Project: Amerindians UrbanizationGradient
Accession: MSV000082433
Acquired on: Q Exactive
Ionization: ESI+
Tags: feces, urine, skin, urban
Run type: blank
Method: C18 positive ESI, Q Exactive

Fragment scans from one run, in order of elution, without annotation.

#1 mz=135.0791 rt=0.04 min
84.032 = 11, 93.045 = 100, 94.053 = 80, 135.079 = 67

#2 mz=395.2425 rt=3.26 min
72.081 = 58, 81.070 = 92, 93.070 = 66, 95.086 = 65, 107.086 = 56, 119.086 = 58, 133.101 = 64, 180.102 = 75, 217.123 = 63, 323.199 = 66, 341.212 = 88, 359.222 = 100, 359.269 = 79, 395.245 = 58

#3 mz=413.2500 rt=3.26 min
81.070 = 100, 85.065 = 43, 93.070 = 63, 95.086 = 75, 99.081 = 64, 105.070 = 48, 107.086 = 63, 109.101 = 49, 119.086 = 53, 123.080 = 47, 133.101 = 55, 145.102 = 47, 341.212 = 56, 359.222 = 68

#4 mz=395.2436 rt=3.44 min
81.070 = 100, 85.065 = 50, 93.070 = 67, 95.086 = 68, 105.070 = 56, 107.086 = 71, 119.086 = 51, 133.101 = 63, 145.101 = 55, 323.201 = 54, 341.212 = 77, 359.223 = 89, 377.233 = 69, 395.243 = 86

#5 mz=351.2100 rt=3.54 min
81.070 = 72, 93.070 = 73, 95.086 = 71, 107.086 = 82, 119.086 = 60, 121.101 = 54, 133.101 = 61, 145.101 = 53, 149.096 = 54, 180.102 = 64, 297.186 = 65, 315.195 = 100, 332.223 = 97, 333.209 = 74

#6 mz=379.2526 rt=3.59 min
81.070 = 100, 93.070 = 57, 95.086 = 68, 107.086 = 60, 125.096 = 47, 133.101 = 46, 145.101 = 47, 159.117 = 49, 325.180 = 75, 325.216 = 59, 343.191 = 65, 343.228 = 50, 361.239 = 54, 379.254 = 76

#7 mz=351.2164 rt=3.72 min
81.070 = 45, 93.070 = 33, 95.086 = 41, 107.086 = 35, 119.086 = 27, 121.101 = 28, 145.101 = 26, 171.117 = 25, 226.090 = 34, 297.185 = 29, 315.195 = 42, 333.206 = 36, 333.243 = 28, 351.216 = 100

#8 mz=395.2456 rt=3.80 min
70.066 = 68, 81.070 = 94, 93.070 = 55, 95.086 = 73, 99.080 = 61, 107.086 = 62, 119.086 = 56, 121.101 = 50, 133.101 = 52, 145.101 = 49, 323.201 = 55, 341.212 = 93, 359.222 = 100, 395.242 = 51

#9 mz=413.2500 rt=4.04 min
81.070 = 100, 93.070 = 75, 95.086 = 87, 107.086 = 67, 109.101 = 51, 118.086 = 63, 119.085 = 59, 121.101 = 56, 131.086 = 52, 133.101 = 76, 145.101 = 52, 247.170 = 56, 341.211 = 71, 359.221 = 83

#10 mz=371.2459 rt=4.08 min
69.070 = 57, 81.070 = 100, 86.097 = 73, 93.070 = 69, 95.086 = 89, 105.070 = 51, 107.086 = 89, 109.101 = 70, 119.086 = 54, 121.101 = 59, 133.101 = 72, 159.117 = 53, 317.211 = 65, 353.249 = 100

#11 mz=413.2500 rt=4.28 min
81.070 = 95, 93.070 = 70, 95.086 = 83, 107.086 = 57, 119.086 = 59, 121.101 = 51, 131.086 = 49, 133.101 = 65, 135.117 = 59, 313.216 = 58, 323.200 = 57, 341.211 = 87, 359.222 = 100, 377.232 = 62

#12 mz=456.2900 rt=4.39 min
81.070 = 100, 93.070 = 63, 95.086 = 84, 107.086 = 66, 109.101 = 68, 119.086 = 62, 121.101 = 73, 133.101 = 66, 145.101 = 49, 147.117 = 49, 149.096 = 50, 159.117 = 52, 367.226 = 49, 385.237 = 61

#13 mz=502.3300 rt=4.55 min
81.070 = 100, 93.070 = 53, 95.086 = 76, 99.081 = 54, 107.086 = 58, 109.101 = 47, 121.065 = 48, 121.101 = 49, 133.101 = 50, 135.081 = 54, 145.101 = 51, 191.107 = 88, 209.117 = 64, 219.138 = 86

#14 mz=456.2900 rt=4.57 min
81.070 = 100, 93.070 = 79, 95.086 = 93, 107.086 = 69, 109.101 = 74, 119.086 = 56, 121.101 = 67, 131.086 = 52, 133.101 = 72, 135.117 = 63, 145.101 = 62, 149.096 = 64, 385.236 = 67, 403.247 = 55

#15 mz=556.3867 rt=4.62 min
67.055 = 53, 69.070 = 81, 81.070 = 100, 93.070 = 61, 95.086 = 92, 107.086 = 54, 109.101 = 51, 119.086 = 57, 121.101 = 56, 133.101 = 53, 171.117 = 63, 217.123 = 99, 235.133 = 52, 521.348 = 74

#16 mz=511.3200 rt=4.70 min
67.055 = 58, 81.070 = 100, 93.070 = 71, 95.086 = 87, 99.081 = 49, 101.060 = 51, 107.086 = 57, 119.086 = 52, 131.086 = 59, 133.101 = 54, 145.101 = 56, 147.117 = 53, 171.117 = 77, 217.123 = 84

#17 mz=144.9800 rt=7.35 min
62.930 = 16, 103.956 = 10, 121.966 = 100, 144.982 = 7

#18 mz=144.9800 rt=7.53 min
62.930 = 15, 103.956 = 10, 121.966 = 100, 144.982 = 7
